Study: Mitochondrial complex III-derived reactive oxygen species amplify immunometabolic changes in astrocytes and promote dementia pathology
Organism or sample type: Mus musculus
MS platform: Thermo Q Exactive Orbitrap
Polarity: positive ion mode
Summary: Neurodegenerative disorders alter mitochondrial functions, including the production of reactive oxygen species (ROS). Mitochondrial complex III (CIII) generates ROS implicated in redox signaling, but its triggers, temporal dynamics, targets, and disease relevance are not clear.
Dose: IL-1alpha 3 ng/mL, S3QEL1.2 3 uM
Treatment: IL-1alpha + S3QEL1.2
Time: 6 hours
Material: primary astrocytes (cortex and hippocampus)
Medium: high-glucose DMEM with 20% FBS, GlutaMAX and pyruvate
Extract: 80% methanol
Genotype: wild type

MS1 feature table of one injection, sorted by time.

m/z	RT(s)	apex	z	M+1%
129.102	704	3.2e4	-	-
204.087	705	3.4e5	1	18
324.045	705	1.5e5	-	-
212.053	705	1.1e5	-	-
106.086	705	8.2e4	-	-
234.145	705	6.4e4	-	-
255.097	705	5.3e4	-	-
190.097	705	5.2e4	-	-
408.090	707	2.2e5	-	-
204.134	707	2.2e5	-	-
492.125	707	9.8e4	-	-
319.016	707	9.0e4	-	-
118.082	707	6.7e4	-	-
156.070	707	6.6e4	-	-
285.069	707	6.6e4	-	-
436.121	707	6.3e4	-	-
205.071	707	5.8e4	-	-
147.070	707	5.0e4	-	-
243.038	707	4.6e4	-	-
422.126	707	4.2e4	-	-
139.086	707	3.9e4	-	-
221.025	707	3.3e4	-	-
227.064	708	3.3e5	-	-
336.077	708	8.8e4	-	-
422.105	708	6.1e4	-	-
218.125	708	5.0e4	-	-
133.105	708	4.7e4	-	-
571.079	708	4.2e4	-	-
480.101	708	3.6e4	-	-
177.062	709	4.7e5	-	-
215.017	709	2.0e5	-	-
142.050	709	1.3e5	-	-
183.061	709	7.4e4	-	-
268.093	709	6.1e4	-	-
113.000	709	5.0e4	-	-
836.613	709	4.7e4	-	-
160.097	709	3.7e4	-	-
149.023	709	3.5e4	-	-
200.041	709	3.2e4	-	-
307.101	709	3.1e4	-	-
